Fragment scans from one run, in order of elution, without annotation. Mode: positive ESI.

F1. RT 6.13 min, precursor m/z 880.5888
m/z & intensity \\
880.5805 & 999 \\
816.5792 & 747 \\
794.5670 & 734 \\
807.5682 & 351 \\
808.5728 & 305 \\
184.0728 & 268 \\
809.5806 & 158 \\
806.5682 & 151 \\
697.5066 & 83 \\
828.5513 & 72 \\

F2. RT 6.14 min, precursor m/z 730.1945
m/z & intensity \\
705.5860 & 999 \\
184.0728 & 464 \\

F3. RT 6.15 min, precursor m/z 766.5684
m/z & intensity \\
732.5526 & 999 \\
184.0732 & 850 \\
766.5732 & 648 \\

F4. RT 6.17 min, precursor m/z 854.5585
m/z & intensity \\
832.5858 & 999 \\
184.0735 & 349 \\
854.5690 & 173 \\

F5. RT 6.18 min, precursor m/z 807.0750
m/z & intensity \\
184.0734 & 999 \\
185.0753 & 157 \\
125.0000 & 117 \\
804.9855 & 65 \\
803.9850 & 64 \\
184.9606 & 58 \\
86.0977 & 49 \\

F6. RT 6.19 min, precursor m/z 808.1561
m/z & intensity \\
184.0733 & 999 \\
185.0762 & 255 \\
186.0778 & 69 \\
805.9883 & 47 \\
124.9997 & 45 \\

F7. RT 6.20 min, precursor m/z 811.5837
m/z & intensity \\
811.5928 & 999 \\
808.5774 & 919 \\
184.0734 & 692 \\
185.0765 & 198 \\
186.0774 & 98 \\

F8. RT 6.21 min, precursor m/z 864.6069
m/z & intensity \\
806.5656 & 999 \\
811.5914 & 775 \\
184.0719 & 176 \\
808.5710 & 155 \\
825.6163 & 58 \\
825.5624 & 44 \\

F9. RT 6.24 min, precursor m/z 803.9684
m/z & intensity \\
184.0726 & 999 \\
782.5669 & 638 \\
758.5695 & 108 \\
621.4847 & 107 \\
745.4774 & 80 \\
783.5743 & 77 \\
496.3374 & 59 \\
124.9998 & 51 \\

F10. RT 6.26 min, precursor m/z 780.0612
m/z & intensity \\
762.5813 & 999 \\
184.0729 & 392 \\
759.5707 & 360 \\
758.5684 & 289 \\
760.5717 & 188 \\
185.0768 & 80 \\
186.0776 & 66 \\

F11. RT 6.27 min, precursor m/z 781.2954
m/z & intensity \\
184.0727 & 999 \\
762.5833 & 812 \\
759.5747 & 755 \\
758.5692 & 597 \\
760.5766 & 472 \\
597.4899 & 146 \\
721.4810 & 115 \\
761.5752 & 110 \\
185.0762 & 84 \\
722.4742 & 83 \\

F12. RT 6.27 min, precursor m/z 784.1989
m/z & intensity \\
184.0733 & 999 \\
185.0760 & 247 \\
782.5690 & 110 \\
186.0774 & 76 \\

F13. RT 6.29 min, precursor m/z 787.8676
m/z & intensity \\
184.0729 & 999 \\
186.0776 & 443 \\
185.0760 & 415 \\
785.5780 & 401 \\
782.5707 & 261 \\
758.5681 & 197 \\
187.0807 & 138 \\
783.5751 & 131 \\
759.5731 & 52 \\

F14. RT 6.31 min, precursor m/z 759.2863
m/z & intensity \\
184.0730 & 999 \\
185.0750 & 266 \\
757.1429 & 138 \\
124.9997 & 82 \\
184.9598 & 66 \\

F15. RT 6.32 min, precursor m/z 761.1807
m/z & intensity \\
184.0736 & 999 \\
185.0764 & 310 \\
186.0775 & 172 \\

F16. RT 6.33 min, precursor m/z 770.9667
m/z & intensity \\
579.5331 & 999 \\
581.5399 & 235 \\
759.5699 & 104 \\
184.0719 & 82 \\
760.5753 & 69 \\
758.5630 & 69 \\
580.5369 & 55 \\
768.5705 & 44 \\

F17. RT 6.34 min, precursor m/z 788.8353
m/z & intensity \\
581.5389 & 999 \\
579.5336 & 727 \\
184.0728 & 380 \\
580.5340 & 247 \\
770.5700 & 223 \\
759.5689 & 208 \\
758.5689 & 137 \\
771.5707 & 136 \\
782.5562 & 126 \\
760.5770 & 126 \\

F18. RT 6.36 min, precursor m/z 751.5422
m/z & intensity \\
579.5346 & 999 \\
720.5526 & 559 \\
184.0734 & 141 \\

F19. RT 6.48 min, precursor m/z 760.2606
m/z & intensity \\
184.0735 & 999 \\
185.0762 & 223 \\
746.5681 & 144 \\
186.0774 & 74 \\

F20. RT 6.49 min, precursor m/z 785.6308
m/z & intensity \\
184.0732 & 999 \\
185.0755 & 310 \\
783.0739 & 177 \\
124.9998 & 69 \\
184.9602 & 59 \\

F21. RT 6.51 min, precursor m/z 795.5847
m/z & intensity \\
579.5337 & 999 \\
790.5737 & 633 \\
795.5828 & 415 \\
784.5840 & 252 \\
184.0726 & 231 \\
778.5581 & 142 \\
649.5167 & 94 \\
785.5853 & 73 \\
747.4941 & 40 \\

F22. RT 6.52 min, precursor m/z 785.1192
m/z & intensity \\
184.0730 & 999 \\
185.0754 & 177 \\
124.9996 & 72 \\
783.0701 & 72 \\

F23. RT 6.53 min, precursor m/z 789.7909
m/z & intensity \\
787.5912 & 999 \\
184.0724 & 234 \\
185.0757 & 80 \\
186.0767 & 64 \\

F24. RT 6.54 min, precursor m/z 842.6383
m/z & intensity \\
834.5995 & 999 \\
184.0735 & 389 \\
784.5837 & 269 \\
842.6317 & 104 \\

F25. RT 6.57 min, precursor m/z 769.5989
m/z & intensity \\
601.5173 & 999 \\
742.5340 & 408 \\
184.0725 & 116 \\
628.5291 & 100 \\
731.6086 & 50 \\

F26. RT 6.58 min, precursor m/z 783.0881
m/z & intensity \\
184.0733 & 999 \\
772.5851 & 240 \\
185.0758 & 70 \\

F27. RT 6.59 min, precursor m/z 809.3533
m/z & intensity \\
184.0727 & 999 \\
185.0750 & 240 \\
806.9962 & 165 \\
124.9996 & 62 \\
184.9596 & 50 \\

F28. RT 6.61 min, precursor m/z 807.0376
m/z & intensity \\
184.0726 & 999 \\
792.5877 & 761 \\
784.5818 & 48 \\
651.5312 & 48 \\

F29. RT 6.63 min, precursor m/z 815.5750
m/z & intensity \\
811.6006 & 999 \\
184.0726 & 473 \\
185.0757 & 114 \\

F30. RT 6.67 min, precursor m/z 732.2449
m/z & intensity \\
184.0726 & 999 \\
355.2846 & 130 \\
383.3153 & 97 \\
185.0753 & 92 \\
544.4559 & 91 \\

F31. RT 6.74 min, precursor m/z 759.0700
m/z & intensity \\
184.0728 & 999 \\
750.5417 & 78 \\
609.5245 & 73 \\
185.0751 & 70 \\

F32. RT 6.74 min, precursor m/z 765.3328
m/z & intensity \\
759.5713 & 999 \\
184.0730 & 458 \\
758.5682 & 399 \\
757.6247 & 75 \\
185.0764 & 67 \\
760.5819 & 63 \\
580.5408 & 46 \\
186.0771 & 46 \\

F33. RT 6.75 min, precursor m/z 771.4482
m/z & intensity \\
768.5894 & 999 \\
760.5834 & 725 \\
184.0731 & 537 \\
761.5854 & 96 \\
627.5304 & 85 \\
723.4902 & 58 \\
599.5021 & 46 \\
762.5886 & 45 \\

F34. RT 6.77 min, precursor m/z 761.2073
m/z & intensity \\
184.0728 & 999 \\
185.0748 & 200 \\
124.9998 & 92 \\
759.1492 & 87 \\
184.9597 & 57 \\
86.0974 & 42 \\
758.5680 & 41 \\

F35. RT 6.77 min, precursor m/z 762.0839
m/z & intensity \\
184.0730 & 999 \\
185.0758 & 284 \\
124.9998 & 58 \\
186.0773 & 46 \\

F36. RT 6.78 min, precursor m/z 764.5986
m/z & intensity \\
764.5959 & 999 \\
184.0727 & 169 \\
185.0758 & 76 \\
186.0772 & 70 \\
579.5330 & 24 \\
187.0801 & 15 \\

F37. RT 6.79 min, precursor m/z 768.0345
m/z & intensity \\
764.5952 & 999 \\
184.0725 & 688 \\
627.5314 & 382 \\
763.5925 & 53 \\
626.5201 & 47 \\
579.5315 & 40 \\

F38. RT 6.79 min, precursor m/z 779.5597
m/z & intensity \\
768.5888 & 999 \\
627.5316 & 200 \\
184.0724 & 155 \\
764.5951 & 72 \\
504.3466 & 44 \\

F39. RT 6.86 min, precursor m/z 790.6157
m/z & intensity \\
790.6111 & 999 \\
770.6032 & 213 \\
184.0725 & 166 \\
748.5823 & 88 \\
185.0755 & 52 \\
186.0769 & 49 \\
577.5175 & 38 \\
718.5345 & 15 \\
187.0818 & 11 \\

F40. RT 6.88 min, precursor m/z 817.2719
m/z & intensity \\
813.6069 & 999 \\
184.0731 & 263 \\
185.0762 & 103 \\
186.0774 & 75 \\

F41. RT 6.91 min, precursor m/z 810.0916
m/z & intensity \\
184.0732 & 999 \\
808.0051 & 193 \\
124.9998 & 68 \\
184.9602 & 64 \\
524.3705 & 57 \\
185.0657 & 48 \\

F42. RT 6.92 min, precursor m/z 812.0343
m/z & intensity \\
184.0730 & 999 \\
185.0758 & 214 \\
124.9997 & 47 \\

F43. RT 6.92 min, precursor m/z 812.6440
m/z & intensity \\
184.0731 & 999 \\
185.0759 & 379 \\
186.0775 & 149 \\
810.0021 & 100 \\

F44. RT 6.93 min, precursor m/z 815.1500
m/z & intensity \\
812.6049 & 999 \\
184.0731 & 671 \\
185.0760 & 230 \\
186.0772 & 140 \\

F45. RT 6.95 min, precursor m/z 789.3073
m/z & intensity \\
184.0733 & 999 \\
185.0761 & 335 \\
186.0774 & 206 \\
787.0829 & 43 \\

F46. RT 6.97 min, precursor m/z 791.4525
m/z & intensity \\
789.6095 & 999 \\
184.0726 & 512 \\
185.0762 & 241 \\
186.0771 & 234 \\
788.6060 & 140 \\
187.0806 & 63 \\
629.5885 & 56 \\

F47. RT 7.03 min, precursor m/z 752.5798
m/z & intensity \\
611.5389 & 999 \\
603.5316 & 946 \\
750.5413 & 856 \\
387.2890 & 486 \\
364.2602 & 208 \\
744.5535 & 186 \\
609.5242 & 141 \\
369.3536 & 53 \\
388.2915 & 51 \\
266.2833 & 41 \\

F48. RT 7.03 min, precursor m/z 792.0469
m/z & intensity \\
752.5542 & 999 \\
611.5380 & 985 \\
651.5317 & 575 \\
750.5392 & 313 \\
603.5334 & 288 \\
184.0720 & 157 \\
387.2896 & 140 \\
364.2602 & 76 \\
609.5156 & 73 \\
744.5369 & 62 \\

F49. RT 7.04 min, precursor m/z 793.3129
m/z & intensity \\
651.5313 & 999 \\
652.5355 & 856 \\
791.6172 & 769 \\
611.5357 & 406 \\
752.5493 & 404 \\
184.0714 & 401 \\
750.5437 & 207 \\
603.5338 & 178 \\
786.5897 & 135 \\
752.5799 & 99 \\

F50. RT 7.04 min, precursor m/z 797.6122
m/z & intensity \\
184.0725 & 999 \\
786.5991 & 693 \\
787.6009 & 176 \\
793.5799 & 144 \\
652.5340 & 116 \\
749.5100 & 86 \\
625.5117 & 62 \\
656.5621 & 41 \\

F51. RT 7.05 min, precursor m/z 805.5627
m/z & intensity \\
797.6392 & 999 \\
184.0723 & 252 \\
786.5976 & 239 \\
787.6002 & 75 \\
805.5524 & 71 \\
502.3277 & 53 \\

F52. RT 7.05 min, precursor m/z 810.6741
m/z & intensity \\
184.0728 & 999 \\
808.0043 & 159 \\
124.9996 & 61 \\
184.9601 & 55 \\
524.3699 & 44 \\

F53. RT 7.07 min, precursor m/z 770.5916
m/z & intensity \\
629.5444 & 999 \\
627.5349 & 533 \\
768.5544 & 110 \\
628.5381 & 109 \\
341.3052 & 97 \\
184.0726 & 47 \\

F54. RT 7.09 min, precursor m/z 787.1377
m/z & intensity \\
184.0735 & 999 \\
185.0760 & 165 \\
785.0837 & 73 \\
125.0000 & 53 \\

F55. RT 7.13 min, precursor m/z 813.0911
m/z & intensity \\
184.0730 & 999 \\
185.0753 & 138 \\
124.9997 & 57 \\
811.0104 & 52 \\

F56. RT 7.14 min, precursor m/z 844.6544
m/z & intensity \\
818.6046 & 999 \\
786.5981 & 433 \\
184.0720 & 257 \\
836.6163 & 236 \\

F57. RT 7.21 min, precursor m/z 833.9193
m/z & intensity \\
820.6207 & 999 \\
184.0727 & 302 \\
800.6165 & 115 \\
812.6160 & 67 \\
813.6238 & 64 \\

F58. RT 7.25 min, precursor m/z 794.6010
m/z & intensity \\
794.5928 & 999 \\
653.5508 & 601 \\
184.0731 & 146 \\
785.6506 & 40 \\

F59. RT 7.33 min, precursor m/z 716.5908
m/z & intensity \\
716.5933 & 999 \\
279.1147 & 709 \\
605.3148 & 557 \\
184.0728 & 335 \\
223.0520 & 326 \\
271.2056 & 171 \\
335.1761 & 108 \\
343.0864 & 92 \\
297.1255 & 91 \\
215.1431 & 84 \\

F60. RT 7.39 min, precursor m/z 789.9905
m/z & intensity \\
184.0732 & 999 \\
185.0758 & 288 \\
787.0927 & 86 \\
124.9998 & 62 \\

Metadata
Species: Mus musculus
Material: plasma
Treatment: maternal Western diet plus BPA
Time: 10 months
Project: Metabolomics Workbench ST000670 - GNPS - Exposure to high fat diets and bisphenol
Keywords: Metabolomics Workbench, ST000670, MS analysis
